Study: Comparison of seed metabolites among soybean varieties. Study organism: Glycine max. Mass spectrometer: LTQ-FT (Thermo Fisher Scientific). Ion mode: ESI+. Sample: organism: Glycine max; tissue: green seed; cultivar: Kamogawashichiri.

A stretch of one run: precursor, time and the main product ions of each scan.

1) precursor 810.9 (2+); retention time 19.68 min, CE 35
665.9[13]
666.7[10]
679.9[35]
680.6[34]
722.8[16]
723.6[4]
727.7[6]
736.6[100]
737.6[18]
788.2[25]
793.3[12]
794.0[4]
1065.5[8]
1066.5[4]
1164.6[23]
1165.6[10]
1221.7[10]
1222.7[7]

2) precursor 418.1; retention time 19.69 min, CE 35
255.1[100]
256.1[15]

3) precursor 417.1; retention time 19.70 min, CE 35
255.1[100]
256.2[13]

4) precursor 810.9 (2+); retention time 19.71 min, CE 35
665.8[11]
666.5[6]
680.1[53]
681.0[9]
722.5[10]
723.1[8]
727.6[5]
736.7[100]
737.6[19]
788.2[19]
789.1[5]
793.7[8]
1065.6[9]
1066.6[6]
1164.5[19]
1165.6[12]
1221.6[10]
1222.6[7]

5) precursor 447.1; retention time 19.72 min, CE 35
285.2[100]
286.2[8]

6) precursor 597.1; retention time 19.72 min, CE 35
175.0[6]
181.1[12]
207.1[100]
322.3[3]
373.0[17]
399.0[3]
434.3[3]
561.1[10]
578.0[4]
579.0[8]

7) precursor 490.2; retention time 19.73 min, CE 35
189.3[100]
207.3[5]
225.2[46]
241.3[4]
249.1[12]
311.1[3]
386.4[4]
415.1[3]
418.8[5]
436.9[13]
453.8[9]
454.9[55]
471.7[6]
472.5[6]
473.2[24]

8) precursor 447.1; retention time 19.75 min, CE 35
285.2[100]
286.3[9]

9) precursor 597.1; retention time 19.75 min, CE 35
175.1[12]
181.1[8]
207.2[100]
372.9[12]
561.2[6]
578.4[3]
579.1[4]

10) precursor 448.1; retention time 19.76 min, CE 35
285.2[100]
286.1[16]

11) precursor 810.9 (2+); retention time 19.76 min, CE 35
665.9[11]
666.7[7]
679.8[31]
680.5[35]
722.4[7]
723.2[11]
727.7[6]
736.6[100]
737.6[23]
788.1[13]
788.8[6]
793.3[8]
1065.5[9]
1066.5[6]
1164.5[20]
1165.6[14]
1221.5[9]
1222.5[6]

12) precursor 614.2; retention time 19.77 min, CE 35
207.2[100]
288.2[10]
373.0[23]
398.3[15]
432.1[6]
433.4[7]
449.3[13]
450.3[15]
451.4[9]
493.0[5]
531.1[9]
559.1[6]
561.1[6]
578.6[14]
580.4[7]
595.7[12]
596.7[32]
597.6[8]

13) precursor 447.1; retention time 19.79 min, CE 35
285.1[100]
286.1[9]

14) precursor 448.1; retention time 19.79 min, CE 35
285.2[100]
286.2[16]

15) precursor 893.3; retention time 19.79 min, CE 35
270.3[4]
285.1[100]
447.0[63]

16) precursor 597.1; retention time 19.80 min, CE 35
175.1[8]
181.1[12]
207.2[100]
373.0[9]
579.0[10]

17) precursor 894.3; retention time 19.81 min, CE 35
270.2[6]
285.1[100]
286.2[9]
447.0[69]
448.0[5]

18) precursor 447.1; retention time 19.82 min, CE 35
285.2[100]
286.1[9]

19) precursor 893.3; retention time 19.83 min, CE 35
270.2[10]
285.1[100]
447.0[69]

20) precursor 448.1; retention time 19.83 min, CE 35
285.1[100]
286.1[16]

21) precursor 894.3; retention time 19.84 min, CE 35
270.2[7]
285.1[100]
286.2[7]
447.0[64]
448.1[6]

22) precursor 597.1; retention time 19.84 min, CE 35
175.1[7]
181.1[14]
207.2[100]
373.3[9]
399.2[4]
561.1[4]
578.5[5]
579.2[6]

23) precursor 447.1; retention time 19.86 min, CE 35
285.2[100]
286.1[9]

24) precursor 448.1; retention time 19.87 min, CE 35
285.2[100]
286.2[16]

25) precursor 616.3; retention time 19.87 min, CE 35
191.1[21]
193.2[71]
209.2[10]
383.1[5]
387.2[17]
401.2[3]
418.0[19]
419.0[100]

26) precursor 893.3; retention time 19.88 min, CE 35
285.2[100]
447.0[79]
491.2[3]
611.1[3]
622.5[5]
632.4[3]
745.7[4]
802.1[11]
803.5[3]
818.2[17]
867.3[5]

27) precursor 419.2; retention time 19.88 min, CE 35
161.2[24]
191.1[30]
193.1[100]
209.2[6]
255.1[10]
256.2[18]
368.6[4]
387.2[7]
401.2[11]

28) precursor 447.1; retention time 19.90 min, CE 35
285.1[100]
286.2[5]

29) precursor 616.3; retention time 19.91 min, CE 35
191.1[19]
193.2[74]
209.2[15]
383.2[4]
387.2[15]
401.1[5]
418.1[12]
419.0[100]
597.1[4]

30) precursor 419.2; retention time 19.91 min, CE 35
133.1[5]
161.1[19]
191.1[17]
193.0[100]
209.2[5]
255.2[15]
256.3[25]
257.2[4]
352.2[6]
383.2[3]
401.2[12]

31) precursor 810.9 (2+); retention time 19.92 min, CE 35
666.2[17]
679.8[33]
680.6[30]
722.5[10]
723.1[8]
736.6[100]
737.7[18]
788.3[15]
793.2[6]
994.6[5]
1065.6[7]
1066.6[4]
1164.6[19]
1165.6[11]
1221.7[7]
1222.7[5]

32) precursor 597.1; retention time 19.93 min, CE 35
175.2[10]
181.1[15]
199.3[4]
207.1[100]
246.7[4]
373.0[14]
383.4[6]
385.3[6]
398.7[7]
433.9[6]
458.1[5]
475.9[15]
498.1[7]
513.9[5]
543.1[8]
544.6[9]
579.1[22]
580.2[12]

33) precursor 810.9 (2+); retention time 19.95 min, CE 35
665.9[21]
666.6[19]
679.8[71]
680.5[65]
722.4[23]
723.1[21]
728.1[11]
736.3[92]
736.9[100]
737.6[27]
788.2[44]
789.0[13]
793.3[18]
1065.5[13]
1066.5[9]
1164.6[32]
1165.6[28]
1221.6[16]

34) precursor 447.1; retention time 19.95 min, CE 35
285.1[100]
286.1[8]

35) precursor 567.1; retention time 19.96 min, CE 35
177.2[59]
181.2[27]
203.1[28]
229.2[13]
355.0[6]
368.3[6]
373.1[27]
385.4[10]
419.3[100]
420.2[24]
433.0[7]
437.2[50]
438.2[7]
518.3[6]
531.1[18]
548.3[19]
549.3[16]
552.9[10]

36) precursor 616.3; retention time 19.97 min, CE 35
191.2[16]
193.2[93]
208.9[16]
290.2[5]
387.3[16]
418.9[100]
432.5[6]
437.9[5]
452.6[9]
508.2[5]
510.0[6]
520.1[9]
545.5[6]
547.5[7]
562.7[14]
579.5[7]
580.9[6]
597.1[20]

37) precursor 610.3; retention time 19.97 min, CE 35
174.1[4]
195.1[17]
236.1[9]
337.3[3]
365.2[12]
366.2[5]
368.2[12]
395.3[3]
397.3[100]
398.4[27]
399.3[3]
436.2[12]
448.3[97]
449.3[21]
450.4[4]
577.3[22]
578.4[7]

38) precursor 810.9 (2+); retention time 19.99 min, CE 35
665.8[9]
666.6[12]
679.8[31]
680.6[33]
722.6[16]
728.1[6]
736.6[100]
737.5[22]
788.2[19]
789.1[7]
793.2[8]
994.5[5]
1065.4[9]
1066.5[4]
1164.5[21]
1165.6[10]
1221.6[9]
1222.6[7]

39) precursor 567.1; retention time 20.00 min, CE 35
177.1[53]
181.1[20]
185.2[8]
202.4[10]
203.1[47]
219.2[10]
229.1[23]
355.1[13]
372.9[20]
385.2[9]
419.2[100]
420.2[24]
437.3[36]
459.4[12]
460.2[8]
531.1[14]
548.2[23]
549.3[27]

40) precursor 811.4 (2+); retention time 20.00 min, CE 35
666.1[12]
667.1[5]
680.1[56]
681.0[12]
722.3[9]
723.2[7]
727.7[4]
736.7[100]
737.6[17]
788.1[18]
792.9[5]
793.7[10]
1065.6[7]
1066.6[6]
1164.5[17]
1165.6[9]
1221.6[6]
1222.7[5]

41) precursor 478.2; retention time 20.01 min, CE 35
322.2[20]
460.0[100]

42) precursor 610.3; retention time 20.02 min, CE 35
195.1[15]
236.2[9]
365.1[12]
366.3[6]
368.3[12]
395.4[5]
397.2[98]
398.3[29]
399.3[5]
434.3[6]
436.3[14]
448.3[100]
449.3[21]
450.3[6]
577.3[23]
578.4[7]
591.3[3]
592.4[4]

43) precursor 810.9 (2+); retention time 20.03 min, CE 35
665.8[9]
666.6[10]
680.1[67]
681.1[10]
722.5[10]
723.1[8]
728.2[4]
736.6[100]
737.6[21]
788.2[17]
793.2[11]
994.5[5]
1065.5[9]
1066.6[5]
1164.6[21]
1165.7[12]
1221.6[8]
1222.6[8]

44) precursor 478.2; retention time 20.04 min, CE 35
322.2[32]
460.0[100]

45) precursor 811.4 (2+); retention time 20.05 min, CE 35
665.9[8]
666.6[10]
680.1[56]
681.1[13]
722.7[17]
723.5[4]
727.7[6]
736.6[100]
737.6[19]
788.2[19]
994.5[4]
1065.5[9]
1066.5[5]
1164.5[15]
1165.6[10]
1166.6[5]
1221.6[7]
1222.6[6]

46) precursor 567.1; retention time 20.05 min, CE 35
177.1[34]
181.1[12]
185.1[9]
193.0[10]
203.1[59]
219.1[9]
229.3[26]
348.1[7]
369.0[7]
376.2[15]
401.4[9]
419.3[100]
420.3[16]
421.3[13]
437.2[47]
531.2[11]
548.3[24]
549.2[18]

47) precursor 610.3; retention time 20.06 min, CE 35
195.2[14]
236.1[6]
365.3[12]
366.3[5]
368.3[7]
395.3[3]
397.3[100]
398.3[24]
399.4[4]
436.2[14]
448.3[96]
449.3[22]
450.3[4]
577.3[24]
578.4[6]

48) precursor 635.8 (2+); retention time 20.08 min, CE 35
450.4[7]
518.0[5]
526.7[4]
560.2[7]
569.4[21]
574.4[100]
575.4[6]
583.1[57]
583.8[36]
899.4[9]
900.5[4]
965.4[12]
966.4[7]
1034.5[36]
1035.4[18]
1052.4[26]
1053.5[14]
1165.6[4]

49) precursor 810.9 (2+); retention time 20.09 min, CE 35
665.9[10]
666.6[12]
679.8[39]
680.6[35]
722.6[18]
727.8[6]
736.6[100]
737.5[16]
738.1[7]
788.1[12]
793.1[8]
1065.6[10]
1066.5[5]
1164.5[23]
1165.6[12]
1166.6[5]
1221.6[8]
1222.5[7]

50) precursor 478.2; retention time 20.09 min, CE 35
193.1[4]
322.1[50]
460.0[100]

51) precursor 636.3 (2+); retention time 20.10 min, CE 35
450.4[8]
507.0[6]
560.5[6]
569.4[23]
574.4[100]
575.3[14]
583.1[50]
583.8[34]
899.4[7]
965.3[9]
966.4[3]
1034.4[23]
1035.5[16]
1036.5[6]
1052.4[21]
1053.5[10]

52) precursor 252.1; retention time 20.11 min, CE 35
88.0[4]
116.1[5]
134.0[100]
135.1[4]
206.1[3]
207.2[3]
234.1[90]
235.1[14]

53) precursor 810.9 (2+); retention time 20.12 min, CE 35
665.8[9]
666.5[12]
680.1[55]
681.1[12]
722.7[17]
723.6[5]
728.1[6]
736.6[100]
737.5[17]
738.1[6]
788.3[23]
793.2[10]
1065.5[10]
1164.6[20]
1165.5[12]
1166.5[6]
1221.6[7]
1222.6[7]

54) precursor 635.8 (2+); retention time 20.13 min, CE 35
441.4[8]
517.9[5]
527.5[5]
560.4[9]
569.4[23]
570.4[4]
574.2[69]
574.8[34]
583.4[100]
584.3[13]
618.0[8]
899.4[10]
900.5[4]
965.5[9]
1034.4[33]
1035.4[16]
1052.4[36]
1053.3[10]

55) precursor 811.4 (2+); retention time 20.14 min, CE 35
665.9[8]
666.6[12]
679.9[29]
680.6[30]
722.6[13]
723.4[5]
727.9[6]
736.7[100]
737.7[22]
788.2[13]
793.2[4]
794.1[6]
1065.5[6]
1066.5[4]
1164.6[17]
1165.6[10]
1221.6[8]
1222.6[7]

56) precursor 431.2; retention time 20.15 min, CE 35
143.1[9]
177.1[3]
191.2[5]
205.1[14]
209.0[4]
215.1[5]
233.2[47]
251.1[42]
269.0[10]
361.1[4]
377.1[5]
411.4[10]
413.0[100]

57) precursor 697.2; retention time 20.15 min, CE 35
285.1[5]
287.2[100]
288.3[8]
329.2[3]
535.0[79]
536.0[4]
651.3[12]

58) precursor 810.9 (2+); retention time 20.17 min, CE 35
666.1[18]
680.1[57]
681.1[11]
722.6[16]
723.7[5]
736.6[100]
737.5[15]
738.2[5]
788.2[16]
793.5[11]
995.5[5]
1065.5[9]
1066.6[5]
1164.6[19]
1165.6[9]
1166.6[5]
1221.5[10]
1222.7[5]

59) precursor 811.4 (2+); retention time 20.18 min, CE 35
665.9[8]
666.6[9]
679.9[35]
680.6[31]
722.6[13]
723.6[4]
736.7[100]
737.6[18]
787.9[10]
788.7[11]
793.5[9]
994.4[4]
1065.5[6]
1066.6[5]
1164.6[16]
1165.6[13]
1221.6[6]
1222.7[5]

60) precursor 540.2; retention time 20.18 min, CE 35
177.1[6]
193.2[7]
209.1[73]
327.2[5]
330.2[8]
369.3[13]
383.3[18]
384.3[5]
387.2[100]
388.2[11]
401.1[15]
419.1[91]
420.1[10]
482.1[5]
491.3[16]
504.2[4]
509.6[7]
525.6[7]
